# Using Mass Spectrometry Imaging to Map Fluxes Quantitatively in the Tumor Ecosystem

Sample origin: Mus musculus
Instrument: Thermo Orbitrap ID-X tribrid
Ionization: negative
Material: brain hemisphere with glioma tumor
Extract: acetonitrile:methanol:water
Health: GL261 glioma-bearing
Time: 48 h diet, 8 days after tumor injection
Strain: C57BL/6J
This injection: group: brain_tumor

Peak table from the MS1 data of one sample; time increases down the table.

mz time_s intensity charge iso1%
130.022 246 4.2e3 - -
134.074 246 4.1e3 - -
187.003 246 3.2e3 - -
178.064 246 3.1e3 - -
136.071 246 2.3e3 - -
273.089 248 1.7e4 1 32
156.006 248 1.4e4 - -
125.900 248 1.3e4 - -
272.083 248 1.1e4 - -
77.970 248 9.0e3 - -
92.025 248 8.5e3 - -
273.085 248 6.7e3 - -
275.096 248 5.4e3 1 29
149.045 248 5.3e3 - -
271.080 248 5.1e3 - -
208.983 248 4.0e3 - -
718.028 248 3.8e3 - -
143.108 248 3.6e3 - -
606.344 248 2.5e3 - -
96.009 248 2.4e3 - -
276.068 248 2.4e3 - -
545.187 248 2.1e3 - -
135.031 249 3.4e4 - -
123.902 249 3.2e4 - -
276.104 249 3.1e4 1 28
90.028 249 1.4e4 - -
128.035 249 1.3e4 - -
152.996 249 1.2e4 - -
139.043 249 1.1e4 - -
132.900 249 8.2e3 - -
384.268 249 7.0e3 1 31
195.811 249 6.6e3 - -
137.038 249 5.2e3 - -
308.057 249 3.7e3 - -
87.045 249 2.3e3 - -
541.175 249 2.2e3 - -
268.070 251 1.1e4 - -
307.064 251 1.1e4 - -
310.074 251 1.0e4 - -
197.808 251 8.2e3 - -
87.009 251 7.9e3 - -
92.928 251 6.5e3 - -
311.077 251 5.6e3 - -
614.286 251 5.0e3 2 87
199.805 251 4.7e3 - -
233.113 251 4.0e3 - -
234.117 251 4.0e3 - -
642.320 251 3.7e3 - -
540.171 251 3.1e3 - -
571.130 251 2.9e3 - -
312.071 251 2.8e3 - -
173.057 251 2.5e3 - -
113.991 251 2.4e3 - -
313.074 251 2.3e3 - -
579.157 251 2.2e3 - -
105.044 251 2.2e3 - -
308.067 253 3.0e4 - -
309.070 253 1.3e4 - -
215.006 253 1.2e4 - -
310.064 253 1.1e4 - -
246.057 253 9.8e3 - -
306.060 253 9.4e3 - -
137.892 253 7.1e3 - -
196.065 253 6.8e3 - -
78.967 253 6.1e3 - -
121.029 253 5.5e3 - -
119.035 253 5.5e3 - -
576.147 253 4.9e3 - -
235.120 253 4.7e3 - -
311.067 253 4.5e3 - -
614.537 253 4.5e3 2 52
227.016 253 4.1e3 - -
138.040 253 3.8e3 - -
577.150 253 3.6e3 - -
309.061 253 3.0e3 - -
111.020 253 2.9e3 - -
330.919 253 2.9e3 - -
153.868 253 2.5e3 - -
312.080 253 2.5e3 - -
307.054 253 2.5e3 - -
580.160 253 2.4e3 - -
325.032 253 2.3e3 - -
621.294 253 2.2e3 2 115
214.003 253 2.1e3 - -
575.144 253 2.1e3 - -
647.334 253 2.0e3 - -
231.010 255 2.3e4 - -
374.239 255 1.8e4 1 19
232.004 255 1.6e4 - -
233.013 255 1.6e4 - -
94.925 255 7.7e3 - -
187.098 255 6.9e3 - -
127.897 255 5.3e3 - -
167.837 255 5.0e3 - -
177.070 255 4.8e3 - -
233.012 255 4.7e3 - -
175.063 255 4.6e3 - -
402.270 255 4.6e3 - -
102.020 255 4.5e3 - -
176.067 255 4.2e3 - -
245.007 255 3.9e3 - -
98.025 255 3.7e3 - -
234.030 255 3.4e3 - -
235.009 255 3.2e3 - -
288.778 255 3.0e3 - -
211.996 255 2.8e3 - -
819.380 255 2.5e3 3 131
98.967 256 2.5e4 - -
232.013 256 2.4e4 - -
149.045 256 1.9e4 - -
96.969 256 1.3e4 - -
228.009 256 1.2e4 1 10
134.866 256 1.0e4 - -
136.890 256 8.4e3 - -
232.032 256 8.2e3 - -
136.863 256 7.7e3 - -
116.025 256 4.3e3 - -
174.957 256 4.0e3 - -
404.267 256 3.8e3 - -
226.009 256 3.8e3 - -
209.934 256 3.5e3 - -
248.054 256 3.2e3 - -
99.009 258 3.4e4 - -
191.020 258 2.7e4 - -
135.895 258 1.9e4 1 6
210.932 258 1.6e4 - -
139.041 258 1.2e4 - -
196.065 258 9.1e3 - -
148.015 258 8.0e3 - -
234.010 258 7.4e3 - -
233.007 258 7.2e3 - -
312.908 258 5.3e3 - -
132.866 258 4.5e3 - -
124.988 258 4.3e3 - -
217.003 258 4.2e3 - -
169.834 258 4.1e3 - -
130.957 258 3.1e3 - -
171.832 258 3.0e3 - -
208.931 258 2.9e3 - -
302.066 258 2.8e3 - -
143.071 258 2.7e3 - -
330.068 258 2.6e3 - -
314.905 258 2.6e3 - -
229.993 258 2.4e3 - -
96.922 258 2.2e3 - -
132.868 260 3.3e4 - -
142.998 260 2.9e4 1 8
111.009 260 2.4e4 1 7
119.035 260 2.2e4 - -
92.928 260 2.2e4 - -
136.033 260 2.0e4 - -
134.865 260 1.8e4 - -
137.036 260 1.3e4 - -
112.988 260 1.2e4 - -
163.061 260 1.1e4 - -
179.056 260 9.7e3 - -
187.061 260 8.9e3 - -
179.029 260 8.7e3 - -
331.070 260 6.3e3 - -
88.040 260 6.2e3 - -
223.029 260 2.5e3 - -
205.083 260 2.4e3 - -
131.026 260 2.3e3 - -
119.947 260 1.9e3 - -
148.042 262 6.4e3 - -
201.035 262 6.0e3 - -
78.967 262 4.3e3 - -
163.025 262 3.0e3 - -
177.040 262 1.9e3 - -
208.935 264 3.6e4 - -
199.038 264 2.1e4 - -
266.090 264 1.8e4 1 14
87.009 264 8.0e3 - -
286.912 264 7.2e3 - -
215.033 264 4.5e3 - -
708.678 264 4.2e3 - -
145.014 264 3.7e3 - -
288.909 264 3.0e3 - -
74.962 264 2.1e3 - -
454.317 265 2.9e4 - -
91.031 265 1.3e4 - -
194.906 265 1.2e4 - -
80.965 265 3.4e3 - -
209.067 265 3.3e3 - -
164.064 265 3.1e3 - -
149.046 265 3.1e3 - -
279.048 265 2.1e3 - -
181.029 267 2.7e4 1 13
91.021 267 2.3e4 - -
93.019 267 4.0e3 - -
372.970 267 2.3e3 - -
211.039 267 2.0e3 - -
169.081 267 2.0e3 - -
147.030 269 3.2e4 - -
134.036 269 1.2e4 - -
254.011 269 8.1e3 - -
322.009 269 6.1e3 - -
100.986 269 5.3e3 - -
103.022 269 4.3e3 - -
340.070 269 3.4e3 - -
222.098 269 3.2e3 - -
152.057 269 3.2e3 - -
254.010 269 3.0e3 - -
253.032 269 2.7e3 - -
117.001 269 2.5e3 - -
162.982 269 2.4e3 - -
79.957 269 2.0e3 - -
260.036 271 1.7e4 - -
144.975 271 4.9e3 - -
257.026 271 4.5e3 - -
383.047 271 3.6e3 - -
604.037 271 3.1e3 2 75
175.061 271 2.0e3 - -
371.083 271 1.9e3 - -
94.985 273 2.7e3 - -
396.865 273 2.7e3 - -
131.046 273 1.9e3 - -
95.980 275 3.4e4 - -
194.906 275 2.3e4 - -
454.318 275 1.9e4 1 28
209.030 275 1.3e4 - -
90.028 275 1.2e4 - -
197.040 275 8.0e3 - -
88.040 275 7.9e3 - -
173.957 275 6.1e3 - -
474.842 275 3.4e3 - -
87.003 275 3.2e3 - -
259.032 275 2.7e3 - -
401.057 275 2.4e3 - -
204.086 277 1.5e4 - -
94.979 277 1.2e4 1 11
116.050 277 1.1e4 - -
78.967 277 5.5e3 - -
121.029 277 4.6e3 - -
215.050 277 2.8e3 - -
197.958 277 2.1e3 - -
203.080 278 1.6e4 - -
203.078 278 4.8e3 - -
296.082 278 4.0e3 - -
91.040 278 2.0e3 - -
96.977 280 2.3e4 - -
139.043 280 1.8e4 - -
249.102 280 1.7e4 - -
243.063 280 1.7e4 - -
250.105 280 1.6e4 - -
248.099 280 1.5e4 - -
116.051 280 1.3e4 - -
247.095 280 1.1e4 - -
225.065 280 1.0e4 1 14
130.931 280 9.2e3 - -
251.109 280 9.0e3 - -
92.022 280 7.4e3 - -
136.033 280 6.5e3 - -
246.092 280 6.4e3 - -
295.079 280 5.0e3 - -
102.056 280 5.0e3 - -
293.073 280 4.9e3 - -
142.066 280 4.7e3 - -
294.076 280 4.3e3 - -
250.086 280 3.7e3 - -
245.089 280 3.7e3 - -
248.079 280 3.7e3 - -
603.785 280 3.1e3 - -
377.047 280 3.1e3 - -
252.093 280 2.4e3 - -
297.086 280 2.3e3 - -
153.031 280 2.2e3 - -
93.009 280 2.2e3 - -
247.076 280 2.1e3 - -
288.085 280 2.0e3 - -
112.052 282 1.8e4 - -
77.970 282 9.8e3 - -
114.936 282 8.4e3 - -
138.040 282 7.3e3 - -
75.009 282 5.9e3 - -
93.019 282 5.0e3 - -
249.083 282 4.5e3 - -
110.036 282 4.2e3 - -
251.089 282 3.8e3 - -
170.997 282 2.9e3 - -
205.072 282 2.7e3 - -
292.069 282 2.5e3 - -
394.959 282 1.9e3 - -
147.030 284 3.7e4 - -
139.043 284 3.6e4 - -
327.057 284 8.1e3 - -
239.004 284 4.4e3 - -
105.936 284 3.9e3 - -
333.077 284 2.2e3 - -
315.985 284 2.0e3 - -
254.982 284 1.9e3 - -
331.070 284 1.9e3 - -
75.962 286 1.7e4 - -
99.009 286 9.6e3 - -
316.981 286 7.3e3 - -
308.995 286 6.9e3 - -
198.954 286 5.8e3 - -
163.025 286 3.8e3 - -
135.027 286 3.6e3 - -
258.921 286 3.4e3 - -
334.992 286 2.9e3 - -
216.088 286 2.8e3 - -
386.973 286 2.4e3 - -
337.898 286 2.3e3 - -
221.105 286 1.9e3 - -
95.980 288 3.2e4 - -
194.906 288 2.7e4 - -
276.932 288 5.9e3 - -
272.883 288 5.0e3 - -
396.866 288 3.3e3 - -
455.098 288 3.1e3 - -
190.051 288 2.2e3 - -
168.024 290 2.2e4 - -
216.018 290 1.9e4 - -
232.925 290 1.7e4 - -
173.957 290 8.1e3 1 15
170.057 290 7.4e3 - -
310.902 290 6.6e3 - -
152.047 290 6.6e3 - -
99.926 290 6.6e3 - -
292.892 290 6.5e3 - -
215.015 290 5.0e3 - -
168.050 290 4.6e3 - -
102.056 290 4.5e3 - -
213.008 290 4.4e3 - -
214.012 290 4.4e3 - -
414.876 290 3.7e3 - -
215.050 290 3.7e3 - -
313.931 290 3.6e3 - -
169.098 290 3.2e3 - -
80.975 290 2.6e3 - -
211.001 290 2.3e3 - -
364.985 290 2.2e3 - -
146.082 290 2.1e3 - -
79.957 290 2.0e3 - -
336.899 292 9.6e3 - -
116.071 292 7.3e3 - -
94.983 292 5.8e3 - -
156.078 292 5.3e3 - -
117.075 292 5.1e3 - -
195.906 292 3.8e3 - -
99.020 292 3.4e3 - -
192.023 292 3.3e3 - -
335.902 292 3.2e3 - -
148.033 292 2.8e3 - -
94.985 292 2.5e3 - -
233.924 292 2.4e3 - -
161.057 292 2.1e3 - -
103.039 293 3.2e4 - -
187.019 293 4.3e3 - -
189.003 293 4.1e3 - -
128.072 293 3.8e3 - -
124.015 293 3.1e3 - -
149.045 293 2.8e3 - -
359.048 293 2.8e3 - -
290.037 293 2.7e3 - -
102.020 293 1.9e3 - -
171.034 295 1.4e4 1 14
156.078 295 1.2e4 - -
335.050 295 8.1e3 - -
337.056 295 6.3e3 - -
105.936 295 5.3e3 - -
336.053 295 5.2e3 - -
174.017 295 5.2e3 - -
338.060 295 5.0e3 - -
339.063 295 4.4e3 - -
167.019 295 4.2e3 - -
95.979 295 3.8e3 - -
340.986 295 2.2e3 - -
139.984 297 7.0e3 - -
94.978 297 5.5e3 - -
91.030 297 3.1e3 - -
155.075 297 2.6e3 - -
151.061 297 2.4e3 - -
154.071 297 2.3e3 - -
153.068 297 2.0e3 - -
377.059 297 1.9e3 - -
91.021 299 2.3e4 - -
90.028 299 8.7e3 - -
114.054 299 7.9e3 1 10
155.947 299 7.5e3 - -
93.001 299 3.9e3 - -
173.082 299 3.0e3 - -
255.229 299 2.3e3 - -
230.017 299 2.1e3 - -
96.977 301 2.0e4 - -
784.154 301 3.9e3 1 52
140.986 301 2.9e3 - -
382.996 301 2.0e3 - -
139.984 303 2.4e4 1 5
174.017 303 1.2e4 - -
99.009 303 7.4e3 - -
784.145 303 5.1e3 1 39
474.844 303 5.0e3 1 20
176.929 303 4.0e3 - -
789.168 303 3.1e3 1 50
234.924 303 2.5e3 - -
115.059 305 1.3e4 - -
134.036 305 7.7e3 - -
92.022 305 6.7e3 - -
